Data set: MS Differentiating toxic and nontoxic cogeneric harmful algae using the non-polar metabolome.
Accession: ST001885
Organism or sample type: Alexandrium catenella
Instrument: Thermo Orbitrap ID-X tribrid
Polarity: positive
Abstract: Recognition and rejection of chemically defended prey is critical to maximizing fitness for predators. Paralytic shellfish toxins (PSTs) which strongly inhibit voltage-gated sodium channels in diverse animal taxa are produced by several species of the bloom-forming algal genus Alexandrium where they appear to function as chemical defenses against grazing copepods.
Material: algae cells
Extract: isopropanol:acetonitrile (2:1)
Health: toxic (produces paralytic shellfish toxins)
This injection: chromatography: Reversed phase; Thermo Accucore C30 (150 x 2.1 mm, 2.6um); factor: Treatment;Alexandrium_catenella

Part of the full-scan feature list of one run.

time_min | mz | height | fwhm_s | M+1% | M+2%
9.15 | 787.715 | 8.1e5 | 4 | 64 | 20
9.15 | 946.917 | 5.8e5 | 5 | 86 | 27
9.15 | 866.854 | 5.3e5 | 6 | 59 | 21
9.16 | 1030.880 | 4.1e6 | 4 | 79 | 21
9.16 | 836.807 | 9.4e5 | 4 | 67 | 19
9.16 | 1167.026 | 8.5e5 | 7 | - | -
9.16 | 1174.994 | 7.9e5 | 6 | 80 | 29
9.16 | 1172.979 | 6.4e5 | 7 | 66 | -
9.16 | 867.778 | 5.9e5 | 5 | 56 | 21
9.16 | 1035.835 | 5.3e5 | 4 | 74 | 29
9.17 | 1096.948 | 4.0e6 | 7 | 79 | 24
9.17 | 1148.979 | 3.2e6 | 6 | 77 | 37
9.17 | 1101.903 | 1.2e6 | 7 | 80 | 28
9.17 | 1181.042 | 5.5e5 | 7 | 78 | 40
9.18 | 1009.820 | 2.0e6 | 4 | 74 | 30
9.18 | 1074.943 | 1.2e6 | 4 | 80 | 32
9.18 | 1225.009 | 1.0e6 | 5 | 80 | 43
9.18 | 1088.958 | 9.6e5 | 4 | 73 | 27
9.18 | 1153.935 | 8.8e5 | 6 | 92 | 47
9.18 | 1219.058 | 5.1e5 | 5 | 84 | 45
9.19 | 1168.030 | 6.1e5 | 7 | - | -
9.21 | 1054.880 | 2.3e6 | 4 | 82 | 32
9.21 | 413.266 | 1.7e6 | 8 | 28 | -
9.22 | 301.141 | 5.7e5 | 9 | - | -
9.23 | 980.864 | 9.9e5 | 4 | - | -
9.23 | 930.849 | 1.6e6 | 4 | 56 | -
9.23 | 756.666 | 1.5e6 | 3 | 62 | 19
9.23 | 1275.026 | 4.7e5 | 4 | 86 | 41
9.24 | 954.849 | 1.6e6 | 4 | 69 | 23
9.24 | 1249.011 | 5.3e5 | 11 | 98 | -
9.25 | 909.788 | 3.3e6 | 3 | 77 | 21
9.25 | 932.864 | 1.2e6 | 4 | 80 | -
9.25 | 1617.450 | 5.6e5 | 5 | - | -
9.26 | 988.927 | 4.0e6 | 4 | 71 | -
9.26 | 907.845 | 2.2e6 | 6 | 52 | 19
9.26 | 1618.453 | 9.3e5 | 3 | 51 | -
9.27 | 951.760 | 9.9e5 | 5 | - | -
9.27 | 928.833 | 8.5e5 | 4 | 60 | -
9.28 | 1765.616 | 5.2e6 | 4 | 124 | 78
9.28 | 1770.572 | 1.0e6 | 4 | 145 | 84
9.28 | 1202.014 | 6.8e5 | 3 | 47 | -
9.29 | 910.822 | 1.7e6 | 4 | 76 | 30
9.29 | 173.448 | 1.1e6 | 3 | - | -
9.29 | 1022.932 | 1.1e6 | 3 | 38 | -
9.29 | 1251.026 | 9.8e5 | 4 | 82 | 47
9.29 | 605.550 | 9.5e5 | 4 | 50 | -
9.30 | 1744.556 | 5.1e6 | 4 | 137 | 78
9.30 | 934.880 | 3.5e6 | 4 | 66 | -
9.30 | 906.849 | 2.9e6 | 8 | - | -
9.30 | 579.535 | 1.7e6 | 4 | 45 | -
9.30 | 1098.963 | 1.4e6 | 6 | 65 | 40
9.30 | 1269.094 | 1.4e6 | 4 | 77 | 67
9.30 | 920.864 | 1.3e6 | 6 | 70 | -
9.30 | 577.519 | 1.3e6 | 4 | 41 | -
9.30 | 919.844 | 8.3e5 | 4 | 64 | -
9.30 | 952.763 | 6.9e5 | 5 | 40 | -
9.31 | 922.880 | 3.0e6 | 4 | 68 | 23
9.31 | 1713.585 | 2.7e6 | 4 | 132 | 86
9.31 | 1080.895 | 2.6e6 | 4 | 67 | 29
9.31 | 1125.977 | 8.7e5 | 5 | - | -
9.31 | 1032.911 | 6.5e5 | 4 | 61 | -
9.31 | 1175.998 | 5.3e5 | 10 | - | -
9.32 | 899.746 | 6.7e5 | 7 | 70 | -
9.32 | 1718.542 | 6.0e5 | 3 | 117 | 73
9.33 | 1030.880 | 1.0e6 | 5 | 95 | -
9.33 | 1079.919 | 7.0e5 | 7 | 93 | -
9.34 | 1074.964 | 4.1e6 | 8 | 72 | 31
9.34 | 1048.948 | 3.3e6 | 8 | - | -
9.34 | 1006.895 | 2.1e6 | 3 | 67 | 22
9.34 | 1050.955 | 1.0e6 | 4 | - | -
9.34 | 857.757 | 9.4e5 | 6 | 61 | -
9.34 | 1145.042 | 4.9e5 | 8 | 101 | -
9.34 | 1159.057 | 4.8e5 | 8 | 70 | -
9.34 | 794.681 | 1.6e6 | 4 | 56 | 16
9.34 | 1053.903 | 7.8e5 | 8 | 71 | 43
9.34 | 1119.026 | 5.5e5 | 8 | 84 | -
9.34 | 806.797 | 5.0e5 | 4 | 50 | -
9.35 | 922.786 | 1.6e6 | 4 | 44 | -
9.35 | 822.755 | 1.1e6 | 5 | - | -
9.35 | 848.771 | 9.3e5 | 5 | 65 | -
9.35 | 894.755 | 7.4e5 | 6 | - | -
9.35 | 1201.010 | 5.9e5 | 9 | - | -
9.35 | 868.739 | 5.4e5 | 5 | - | -
9.36 | 954.849 | 2.2e6 | 8 | 70 | 23
9.36 | 1127.919 | 1.7e6 | 6 | 82 | -
9.36 | 1207.058 | 9.5e5 | 7 | 87 | 26
9.36 | 1153.935 | 6.3e5 | 6 | 96 | -
9.37 | 1148.979 | 3.9e6 | 7 | 77 | -
9.37 | 1193.042 | 1.1e6 | 6 | 90 | -
9.37 | 1020.875 | 9.3e5 | 4 | 78 | 31
9.37 | 1174.995 | 7.5e5 | 9 | - | -
9.37 | 1315.203 | 6.3e5 | 3 | 112 | 61
9.38 | 850.786 | 9.0e5 | 4 | 59 | -
9.39 | 1100.979 | 4.5e6 | 4 | 81 | 28
9.39 | 1105.935 | 9.3e5 | 4 | 66 | -
9.40 | 1155.950 | 2.4e6 | 6 | 86 | 38
9.40 | 1049.952 | 2.2e6 | 9 | - | -
9.40 | 1221.073 | 1.8e6 | 6 | 80 | 36
9.40 | 1235.089 | 1.2e6 | 7 | 98 | 46
9.40 | 956.864 | 1.1e6 | 3 | 73 | 30
9.40 | 1076.971 | 7.1e5 | 4 | 73 | 32
9.40 | 892.833 | 6.8e5 | 4 | 57 | 25
9.40 | 1171.058 | 6.6e5 | 5 | 90 | -
9.40 | 1090.974 | 6.1e5 | 4 | 74 | -
9.40 | 1011.835 | 6.1e5 | 4 | 77 | 24
9.40 | 1185.073 | 6.0e5 | 4 | 72 | 39
9.40 | 823.758 | 5.4e5 | 10 | - | -
9.40 | 1261.105 | 5.1e5 | 6 | 92 | -
9.41 | 1098.964 | 4.7e5 | 8 | - | -
9.42 | 1203.026 | 2.5e6 | 4 | 79 | 34
9.42 | 1181.966 | 9.6e5 | 6 | 95 | 40
9.42 | 1209.073 | 5.9e5 | 4 | 92 | 43
9.42 | 916.870 | 5.6e5 | 3 | 69 | -
9.43 | 985.820 | 1.7e6 | 3 | 63 | 22
9.43 | 906.885 | 1.7e6 | 4 | 61 | 28
9.43 | 1050.943 | 1.6e6 | 4 | 90 | 30
9.43 | 1064.958 | 1.5e6 | 3 | 78 | 28
9.43 | 1058.911 | 1.4e6 | 3 | 68 | 31
9.43 | 1129.935 | 1.2e6 | 4 | 72 | 30
9.43 | 920.901 | 1.2e6 | 3 | 74 | 28
9.43 | 841.762 | 9.9e5 | 4 | 52 | 20
9.43 | 1195.057 | 9.5e5 | 4 | 90 | 37
9.43 | 974.948 | 8.2e5 | 3 | 87 | 26
9.43 | 1247.089 | 7.4e5 | 6 | 71 | -
9.43 | 1000.927 | 5.3e5 | 4 | 71 | -
9.44 | 960.932 | 1.1e6 | 3 | 62 | 24
9.44 | 894.885 | 1.0e6 | 3 | 73 | 18
9.44 | 815.747 | 8.1e5 | 3 | 48 | 20
9.45 | 864.838 | 1.2e6 | 4 | 57 | 14
9.45 | 1303.058 | 1.1e6 | 4 | 85 | 39
9.45 | 880.870 | 1.1e6 | 3 | 63 | 23
9.45 | 1329.073 | 5.1e5 | 4 | 95 | 44
9.46 | 464.373 | 6.1e5 | 144 | - | -
9.47 | 1081.935 | 2.1e6 | 4 | 79 | 34
9.47 | 1127.998 | 1.2e6 | 5 | - | -
9.48 | 1050.964 | 2.6e6 | 3 | 80 | 26
9.48 | 1147.058 | 2.4e6 | 4 | 75 | 29
9.48 | 1161.073 | 1.6e6 | 5 | 92 | 34
9.48 | 937.820 | 1.0e6 | 4 | 70 | 23
9.48 | 1121.042 | 5.6e5 | 3 | 66 | -
9.49 | 1002.943 | 2.5e6 | 4 | 72 | 27
9.49 | 1016.958 | 1.8e6 | 3 | 77 | 27
9.49 | 956.864 | 1.4e6 | 3 | 58 | -
9.49 | 935.874 | 1.3e6 | 3 | 17 | -
9.49 | 832.812 | 6.6e5 | 3 | 55 | 23
9.50 | 1795.664 | 3.5e6 | 3 | 139 | 86
9.50 | 1107.950 | 1.7e6 | 3 | 71 | 27
9.50 | 1173.073 | 1.6e6 | 4 | 93 | 38
9.50 | 1187.089 | 1.3e6 | 4 | 83 | 42
9.50 | 962.911 | 1.1e6 | 4 | 79 | -
9.50 | 1821.679 | 9.9e5 | 3 | 135 | 83
9.50 | 948.896 | 7.6e5 | 3 | 59 | -
9.50 | 1154.013 | 7.2e5 | 5 | - | -
9.50 | 1800.619 | 6.9e5 | 2 | 122 | -
9.50 | 472.436 | 5.1e5 | 14 | - | -
9.51 | 964.927 | 1.0e6 | 4 | 67 | 29
9.51 | 806.796 | 1.0e6 | 4 | 45 | 15
9.51 | 938.854 | 5.8e5 | 3 | 74 | -
9.51 | 1297.126 | 5.4e5 | 4 | 68 | 25
9.51 | 607.566 | 4.8e5 | 3 | 53 | -
9.52 | 1229.042 | 1.4e6 | 4 | 96 | -
9.52 | 950.911 | 1.3e6 | 3 | - | -
9.52 | 951.915 | 1.3e6 | 3 | 25 | -
9.52 | 1557.450 | 7.8e5 | 4 | - | -
9.53 | 1333.250 | 1.5e6 | 4 | 99 | 59
9.53 | 1558.453 | 1.3e6 | 3 | 47 | -
9.54 | 369.352 | 4.3e6 | 3 | 26 | 3
9.54 | 668.634 | 3.6e6 | 3 | 45 | 8
9.54 | 1129.011 | 3.2e6 | 3 | 77 | 29
9.54 | 1969.835 | 2.5e6 | 3 | 165 | -
9.54 | 1307.235 | 2.2e6 | 3 | 94 | 53
9.54 | 279.159 | 1.9e6 | 113 | - | -
9.54 | 982.880 | 1.4e6 | 7 | - | -
9.54 | 1249.104 | 1.3e6 | 3 | 81 | 42
9.54 | 338.342 | 1.2e6 | 19 | 29 | -
9.54 | 1957.835 | 1.0e6 | 3 | 137 | -
9.54 | 1324.190 | 6.1e5 | 3 | 88 | 53
9.54 | 1359.266 | 5.7e5 | 3 | 109 | 48
9.54 | 1302.208 | 5.4e5 | 3 | 84 | 61
9.54 | 1275.120 | 4.8e5 | 4 | 120 | 50
9.55 | 371.316 | 2.4e6 | 8 | 27 | 4
9.55 | 1943.819 | 1.4e6 | 3 | 138 | -
9.55 | 1183.981 | 1.1e6 | 4 | 87 | 39
9.55 | 836.728 | 8.3e5 | 3 | 60 | -
9.55 | 1263.120 | 8.2e5 | 4 | 84 | 41
9.55 | 1931.819 | 7.3e5 | 3 | 126 | 71
9.55 | 1155.023 | 7.2e5 | 5 | 75 | -
9.55 | 1281.219 | 6.6e5 | 4 | 95 | 45
9.55 | 1209.997 | 5.6e5 | 3 | 85 | -
9.56 | 1293.219 | 5.2e6 | 3 | 104 | 48
9.57 | 1347.266 | 1.7e6 | 3 | 103 | 45
9.57 | 1267.203 | 1.4e6 | 3 | 84 | 37
9.57 | 1917.803 | 7.0e5 | 3 | 155 | -
9.57 | 984.896 | 1.3e6 | 4 | 70 | 18
9.57 | 1105.993 | 8.7e5 | 2 | 35 | -
9.58 | 958.880 | 4.3e6 | 4 | 73 | 21
9.58 | 1079.977 | 1.8e6 | 3 | 38 | 12
9.58 | 1092.990 | 1.5e6 | 3 | 89 | 31
9.58 | 1013.851 | 1.1e6 | 3 | 93 | 29
9.58 | 1039.866 | 7.4e5 | 3 | 67 | 23
9.58 | 1119.005 | 7.4e5 | 4 | 108 | 44
9.58 | 1231.057 | 6.6e5 | 4 | 75 | 41
9.58 | 1028.958 | 5.0e5 | 3 | 80 | -
9.60 | 876.802 | 1.9e6 | 2 | 64 | 14
9.60 | 838.822 | 1.9e6 | 3 | 56 | 14
9.60 | 922.786 | 1.9e6 | 2 | 73 | -
9.60 | 848.770 | 1.7e6 | 2 | 61 | -
9.60 | 822.755 | 1.6e6 | 2 | 56 | 17
9.60 | 894.755 | 1.5e6 | 2 | 63 | -
9.60 | 850.786 | 1.4e6 | 2 | 63 | 15
9.60 | 1060.927 | 7.9e5 | 3 | 80 | 24
9.60 | 868.739 | 7.1e5 | 2 | - | -
9.60 | 968.771 | 6.5e5 | 2 | - | -
9.60 | 794.724 | 6.3e5 | 2 | 42 | -
9.61 | 1109.966 | 4.6e6 | 4 | 80 | 32
9.61 | 1189.104 | 4.6e6 | 4 | 90 | 35
9.62 | 1078.995 | 2.9e6 | 4 | 78 | 25
9.62 | 986.911 | 1.0e6 | 8 | - | -
9.62 | 1157.042 | 9.3e5 | 3 | 78 | 27
9.62 | 1149.073 | 5.4e5 | 3 | 86 | 37
9.63 | 1201.104 | 1.4e6 | 4 | 90 | 34
9.63 | 1135.981 | 1.2e6 | 4 | 86 | 37
9.63 | 1215.120 | 1.1e6 | 4 | 82 | 36
9.63 | 1030.974 | 1.1e6 | 4 | 69 | 29
9.64 | 1044.990 | 9.4e5 | 3 | 82 | 34
9.64 | 965.851 | 5.5e5 | 7 | 82 | 34
9.64 | 1411.152 | 4.7e5 | 3 | 99 | 58
9.65 | 1257.073 | 1.5e6 | 3 | 88 | 42
9.66 | 1851.726 | 5.1e5 | 3 | 120 | 77
9.67 | 939.835 | 3.9e6 | 3 | 59 | 23
9.67 | 978.943 | 9.4e5 | 4 | 81 | 22
9.67 | 992.958 | 4.7e5 | 4 | 81 | 33
9.68 | 876.802 | 1.7e6 | 2 | 64 | -
9.68 | 922.786 | 1.6e6 | 2 | 63 | -
9.68 | 848.771 | 1.6e6 | 2 | 49 | -
9.68 | 1241.021 | 1.5e6 | 3 | 78 | 38
9.68 | 822.755 | 1.3e6 | 2 | 50 | -
9.68 | 850.786 | 1.1e6 | 2 | - | -
9.68 | 894.755 | 1.0e6 | 2 | 65 | -
9.68 | 868.739 | 7.2e5 | 2 | 67 | -
9.68 | 794.724 | 5.8e5 | 2 | 51 | -
9.68 | 968.770 | 5.4e5 | 4 | 64 | -
9.69 | 987.915 | 7.2e5 | 8 | - | -
9.70 | 480.396 | 5.2e5 | 144 | - | -
9.71 | 1403.328 | 4.2e6 | 3 | 103 | 61
9.72 | 1036.927 | 1.2e6 | 4 | 75 | 29
9.72 | 1386.302 | 5.0e5 | 3 | 108 | 76
9.73 | 1159.057 | 2.6e6 | 4 | 77 | 28
9.73 | 1377.313 | 1.9e6 | 3 | 95 | 54
9.74 | 1137.997 | 3.3e6 | 4 | 74 | 33
9.74 | 1203.120 | 3.1e6 | 4 | 84 | 38
9.74 | 1217.136 | 2.4e6 | 4 | 86 | 36
9.74 | 1107.026 | 1.0e6 | 3 | 77 | 39
9.74 | 1088.958 | 9.8e5 | 3 | 77 | 32
9.74 | 1360.286 | 5.0e5 | 3 | 85 | 53
9.75 | 479.392 | 3.1e6 | 144 | - | -
9.75 | 1351.297 | 7.1e5 | 3 | 87 | 46
9.75 | 1334.270 | 4.7e5 | 3 | 107 | 43
9.80 | 1059.005 | 5.8e5 | 3 | 94 | 31
9.80 | 1032.989 | 4.7e6 | 4 | 77 | 28
9.80 | 1047.005 | 3.9e6 | 3 | 77 | 27
9.80 | 967.866 | 3.1e6 | 4 | 69 | 24
9.80 | 458.420 | 9.1e5 | 144 | - | -
9.81 | 936.896 | 2.2e6 | 3 | 64 | 19
9.89 | 492.405 | 4.8e6 | 144 | - | -
9.92 | 848.770 | 5.9e5 | 3 | 62 | -
9.92 | 822.755 | 5.3e5 | 4 | - | -
9.92 | 922.786 | 7.7e5 | 3 | 57 | 13
9.92 | 850.786 | 5.1e5 | 4 | 54 | -
9.92 | 894.755 | 5.1e5 | 3 | 62 | -
9.92 | 877.805 | 4.8e5 | 4 | - | -
9.94 | 990.942 | 1.0e6 | 3 | 74 | 26
10.10 | 922.786 | 1.2e6 | 2 | 61 | 19
10.10 | 876.802 | 1.0e6 | 3 | 63 | 23
10.10 | 822.755 | 8.7e5 | 6 | 67 | 15
10.10 | 848.770 | 8.5e5 | 6 | 59 | -
10.10 | 894.755 | 7.5e5 | 2 | 59 | -
10.10 | 850.786 | 6.5e5 | 4 | 69 | 19
10.10 | 868.739 | 5.3e5 | 2 | 55 | -
10.10 | 896.770 | 4.8e5 | 4 | 70 | -
10.16 | 448.327 | 5.4e5 | 129 | - | -
10.18 | 1301.166 | 1.1e6 | 4 | 107 | 60
10.22 | 922.786 | 8.8e5 | 2 | 61 | 8
10.22 | 848.770 | 7.0e5 | 2 | - | -
10.22 | 894.755 | 5.3e5 | 2 | 63 | -
10.22 | 850.786 | 4.9e5 | 3 | - | -
10.42 | 922.786 | 4.9e5 | 3 | 57 | 10
10.42 | 876.802 | 4.8e5 | 3 | - | -
10.58 | 922.786 | 1.8e6 | 2 | 59 | -
10.58 | 876.802 | 1.5e6 | 2 | 54 | 17
10.58 | 848.770 | 1.4e6 | 2 | 56 | -
10.58 | 822.755 | 1.3e6 | 2 | 56 | 16
10.58 | 894.755 | 1.2e6 | 2 | 59 | -
10.58 | 850.786 | 9.2e5 | 2 | 56 | 18
10.58 | 868.739 | 8.4e5 | 3 | 55 | -
10.58 | 896.770 | 6.7e5 | 3 | 70 | -
10.58 | 794.723 | 5.6e5 | 2 | 40 | -
10.58 | 968.770 | 4.9e5 | 4 | - | -
10.65 | 493.408 | 1.7e6 | 144 | - | -
10.81 | 922.786 | 5.7e5 | 2 | 60 | -
10.81 | 822.755 | 5.3e5 | 2 | 53 | 13
11.33 | 922.786 | 8.2e5 | 2 | 66 | -
11.33 | 876.802 | 7.3e5 | 2 | 70 | -
11.33 | 848.770 | 6.9e5 | 2 | 60 | 11
11.33 | 822.755 | 6.6e5 | 2 | 62 | 14
11.33 | 894.755 | 6.2e5 | 2 | 56 | -
11.53 | 413.266 | 3.3e6 | 106 | - | -
11.60 | 414.270 | 9.1e5 | 101 | - | -
11.68 | 393.297 | 5.4e5 | 91 | 25 | -
11.69 | 301.141 | 1.4e6 | 105 | 20 | -
11.74 | 814.619 | 5.1e6 | 3 | 51 | 13
11.74 | 922.786 | 4.5e6 | 3 | 68 | 18
11.74 | 876.802 | 4.4e6 | 2 | 62 | 19
11.74 | 848.770 | 3.8e6 | 2 | 62 | -
11.74 | 800.604 | 3.7e6 | 2 | 48 | 15
11.74 | 822.755 | 3.6e6 | 3 | 58 | 14
11.74 | 894.755 | 3.2e6 | 2 | 60 | -
11.74 | 786.588 | 3.1e6 | 3 | 58 | -
11.74 | 850.786 | 2.9e6 | 3 | 64 | 16
11.74 | 772.573 | 2.2e6 | 2 | 46 | -
11.74 | 868.739 | 2.0e6 | 3 | 59 | 15
11.74 | 896.770 | 1.9e6 | 3 | 65 | 20
11.74 | 968.770 | 1.7e6 | 3 | 65 | 18
11.74 | 794.724 | 1.3e6 | 3 | 53 | 13
11.74 | 886.692 | 1.2e6 | 2 | 61 | 10
11.74 | 886.619 | 1.1e6 | 2 | 57 | -
11.74 | 948.802 | 1.0e6 | 3 | 70 | 10
11.74 | 940.739 | 1.0e6 | 2 | 60 | -
11.74 | 750.559 | 8.1e5 | 3 | 63 | 14
11.74 | 860.677 | 8.0e5 | 2 | 62 | 22
11.74 | 872.604 | 7.9e5 | 3 | 54 | -
11.74 | 914.724 | 7.4e5 | 2 | 50 | -
11.74 | 926.745 | 7.1e5 | 2 | - | -
11.74 | 927.742 | 7.1e5 | 3 | 75 | 16
11.74 | 827.710 | 6.9e5 | 3 | 49 | 16
11.74 | 881.757 | 6.7e5 | 3 | 66 | 20
11.74 | 764.575 | 6.4e5 | 2 | - | -
11.74 | 840.708 | 6.3e5 | 2 | 58 | -
11.74 | 846.755 | 6.2e5 | 3 | 56 | -
11.74 | 892.833 | 6.0e5 | 2 | 63 | 20
11.74 | 932.677 | 5.9e5 | 2 | 60 | 9
11.74 | 872.771 | 5.9e5 | 3 | 66 | -
11.74 | 994.786 | 5.9e5 | 3 | 69 | 10
11.74 | 853.726 | 5.8e5 | 3 | 71 | -
11.74 | 946.880 | 5.8e5 | 3 | 66 | -
11.74 | 844.739 | 5.5e5 | 3 | 63 | -
11.74 | 918.849 | 5.5e5 | 3 | 64 | -
11.74 | 906.849 | 5.4e5 | 3 | 75 | 27
11.74 | 899.710 | 5.4e5 | 3 | 60 | -
11.74 | 855.742 | 5.2e5 | 2 | 48 | 12
11.74 | 784.500 | 5.0e5 | 3 | - | -
11.74 | 874.786 | 4.9e5 | 2 | 72 | -
11.74 | 918.755 | 4.8e5 | 3 | 70 | -
11.76 | 226.951 | 2.1e6 | 7 | 4 | -
11.76 | 430.914 | 1.9e6 | 8 | 6 | -
11.76 | 498.901 | 1.4e6 | 8 | 9 | 2
11.76 | 566.889 | 1.3e6 | 8 | 9 | -
11.76 | 634.876 | 1.1e6 | 7 | 12 | -
11.76 | 702.864 | 1.0e6 | 8 | 11 | 3
11.76 | 362.926 | 1.0e6 | 7 | 8 | -
11.76 | 838.838 | 7.9e5 | 7 | 15 | -
11.76 | 906.826 | 7.0e5 | 7 | 22 | -
11.76 | 158.964 | 5.1e5 | 6 | - | -
11.77 | 770.851 | 8.0e5 | 8 | 15 | 6
11.77 | 974.814 | 4.9e5 | 6 | 28 | 10
11.92 | 800.604 | 2.1e6 | 3 | 53 | 15
11.92 | 772.572 | 1.6e6 | 3 | 51 | 13
11.92 | 814.619 | 1.2e6 | 5 | 60 | 13
11.92 | 786.588 | 9.3e5 | 5 | 50 | 15
11.92 | 872.604 | 4.9e5 | 3 | 60 | 17
